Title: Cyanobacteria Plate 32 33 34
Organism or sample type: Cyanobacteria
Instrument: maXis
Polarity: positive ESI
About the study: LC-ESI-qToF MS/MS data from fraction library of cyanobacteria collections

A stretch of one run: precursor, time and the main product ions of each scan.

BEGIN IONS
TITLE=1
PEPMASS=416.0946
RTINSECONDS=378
416.094 100
383.121 5
382.115 29
381.119 18
380.118 68
337.240 10
264.064 4
262.064 7
250.061 10
249.051 8
248.050 21
237.050 4
235.128 4
235.038 13
234.036 4
222.065 5
194.034 8
177.124 7
END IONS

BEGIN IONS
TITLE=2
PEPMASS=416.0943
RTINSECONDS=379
416.095 100
382.115 29
381.120 17
380.118 85
344.143 5
338.238 5
337.235 11
337.101 4
262.066 8
249.056 11
248.047 24
246.067 4
235.042 11
234.031 8
233.055 4
232.055 4
228.101 5
194.038 7
END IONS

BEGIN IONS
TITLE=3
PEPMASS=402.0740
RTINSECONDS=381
402.075 100
400.076 53
360.058 16
307.063 11
305.063 11
296.291 11
236.060 14
196.047 37
195.057 12
194.049 66
177.021 19
141.046 12
136.971 12
129.026 12
127.033 17
108.960 12
105.071 31
91.054 12
END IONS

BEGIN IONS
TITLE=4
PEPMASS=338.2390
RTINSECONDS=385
319.225 8
296.253 12
278.246 6
208.102 32
207.098 100
177.120 6
155.111 5
END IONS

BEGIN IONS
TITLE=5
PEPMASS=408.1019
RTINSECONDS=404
408.104 76
406.104 100
405.194 5
370.128 12
366.084 7
332.148 7
328.121 8
242.065 7
240.070 8
200.062 8
199.061 7
198.063 21
196.064 13
162.083 18
160.088 13
129.043 7
121.101 5
105.071 7
END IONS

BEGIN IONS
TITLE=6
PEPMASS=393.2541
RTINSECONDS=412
393.253 69
365.264 10
303.209 7
276.193 18
249.203 16
248.200 100
206.154 7
178.117 7
164.107 11
152.102 7
151.146 7
150.092 4
136.078 7
112.073 8
110.059 14
109.100 8
107.086 7
96.044 7
END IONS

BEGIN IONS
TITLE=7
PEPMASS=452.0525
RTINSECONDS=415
452.053 100
450.055 51
418.070 19
417.079 24
416.075 85
415.080 25
414.078 79
335.216 6
320.225 6
290.097 8
262.065 13
250.058 10
249.053 12
248.080 6
248.048 16
235.040 12
222.031 6
221.188 18
END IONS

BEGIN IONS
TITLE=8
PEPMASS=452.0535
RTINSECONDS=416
452.053 91
450.056 50
419.075 4
418.074 27
417.079 17
416.077 100
415.082 19
414.079 80
290.094 7
264.061 4
262.063 15
251.052 7
250.055 5
249.054 14
248.047 19
235.039 11
234.033 5
222.066 5
END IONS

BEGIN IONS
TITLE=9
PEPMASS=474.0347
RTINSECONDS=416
474.035 28
472.037 12
442.046 5
441.057 6
440.055 27
439.062 17
438.057 100
437.063 26
436.062 79
END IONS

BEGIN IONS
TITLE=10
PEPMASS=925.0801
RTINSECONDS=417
923.078 5
478.028 9
477.033 6
476.032 38
475.036 22
474.034 100
473.041 14
472.038 62
441.055 4
440.057 30
439.061 17
438.058 81
437.064 20
436.061 99
END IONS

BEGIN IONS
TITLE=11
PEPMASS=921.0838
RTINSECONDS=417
476.031 13
475.039 13
474.035 64
473.039 18
472.037 92
440.057 6
439.063 9
438.058 63
437.065 15
436.061 100
END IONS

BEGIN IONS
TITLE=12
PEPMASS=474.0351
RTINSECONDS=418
474.034 42
472.036 17
441.056 4
440.055 25
439.058 27
438.059 100
437.063 27
436.061 90
398.061 6
194.055 4
111.044 5
END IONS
